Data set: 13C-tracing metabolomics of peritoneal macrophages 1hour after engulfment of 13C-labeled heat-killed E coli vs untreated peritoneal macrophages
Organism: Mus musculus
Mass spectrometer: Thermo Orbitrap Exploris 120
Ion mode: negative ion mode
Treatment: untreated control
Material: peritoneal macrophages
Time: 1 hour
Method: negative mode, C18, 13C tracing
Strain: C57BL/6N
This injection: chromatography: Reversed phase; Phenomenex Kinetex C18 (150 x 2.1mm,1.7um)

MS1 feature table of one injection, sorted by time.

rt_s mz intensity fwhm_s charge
125 379.198 1.3e5 4 -
125 357.247 4.5e5 15 -
125 820.599 3.3e5 16 -
125 817.580 3.2e5 13 -
125 405.268 1.9e5 10 -
125 308.198 1.4e5 4 -
125 698.513 1.3e5 2 -
125 297.207 7.7e5 2 -
125 761.516 6.3e5 11 -
125 429.180 5.7e5 11 -
125 366.168 5.2e5 13 -
125 207.139 4.7e5 2 -
125 352.202 3.6e5 4 -
125 457.281 2.7e5 11 -
125 295.192 2.5e5 4 -
125 763.533 2.4e5 12 -
125 353.234 1.8e5 5 -
125 868.607 1.7e5 10 -
125 353.206 1.7e5 13 -
125 527.322 1.3e5 3 -
125 443.265 3.2e5 11 -
125 805.579 2.2e5 17 -
125 351.218 1.7e5 2 -
125 412.171 1.7e5 7 -
125 199.170 1.7e5 6 -
125 173.118 1.6e5 9 -
125 221.082 1.3e5 4 -
126 419.283 4.0e5 13 -
126 445.200 2.6e5 1 -
126 774.528 2.4e5 13 -
126 359.262 2.4e5 14 -
126 375.278 2.0e5 7 -
126 438.253 1.5e5 5 -
126 361.187 1.5e5 3 -
126 443.196 6.7e5 13 -
126 169.123 6.4e5 5 -
126 367.161 5.0e5 16 -
126 758.497 4.5e5 9 -
126 97.328 4.2e5 1 -
126 385.260 3.8e5 7 -
126 435.278 2.9e5 13 1
126 447.171 2.6e5 12 -
126 248.080 2.4e5 8 -
126 359.244 2.2e5 17 -
126 409.262 1.6e5 6 -
126 375.203 1.5e5 3 -
126 213.186 1.5e5 3 -
126 418.344 1.5e5 4 -
126 87.617 1.2e5 5 -
126 497.312 1.2e5 3 -
126 330.265 8.2e5 2 -
126 443.142 6.1e5 17 -
126 417.268 5.8e5 16 1
126 451.171 2.2e5 2 -
126 497.167 2.1e5 9 -
126 672.498 1.4e5 7 -
126 251.165 1.4e5 4 -
127 449.174 5.0e5 2 -
127 784.513 2.5e5 6 -
127 415.270 2.3e5 3 -
127 433.336 1.4e5 2 -
127 571.477 1.4e5 4 -
127 525.202 1.2e5 3 -
127 167.144 6.7e5 2 -
127 329.233 5.9e5 4 -
127 571.328 5.3e5 1 -
127 355.249 3.8e5 3 -
127 363.185 2.5e5 1 -
127 501.398 2.4e5 9 -
127 403.252 2.0e5 9 -
127 541.304 1.9e5 2 -
127 154.064 1.9e5 1 -
127 289.166 1.8e5 4 -
127 843.595 1.7e5 10 -
127 225.112 1.0e5 2 -
127 561.401 8.7e5 2 1
127 253.181 3.9e5 4 -
127 846.622 3.7e5 35 -
127 565.396 3.2e5 1 -
127 523.295 2.4e5 1 -
127 367.249 2.4e5 6 -
127 373.259 1.9e5 11 -
127 243.160 5.2e5 2 -
127 631.516 4.6e5 2 1
127 333.156 2.0e5 2 -
128 311.223 7.1e5 5 1
128 219.088 2.0e5 16 -
128 359.207 1.7e5 2 -
128 780.593 1.1e5 2 -
128 297.171 4.5e5 1 -
128 465.318 4.0e5 5 -
128 378.294 2.2e5 14 -
128 728.560 1.5e5 2 -
128 194.082 5.0e5 2 -
128 399.312 2.9e5 3 -
128 500.279 2.3e5 1 -
128 445.281 2.1e5 7 -
128 385.296 1.9e5 5 -
128 397.259 1.7e5 1 -
128 788.930 1.5e5 1 -
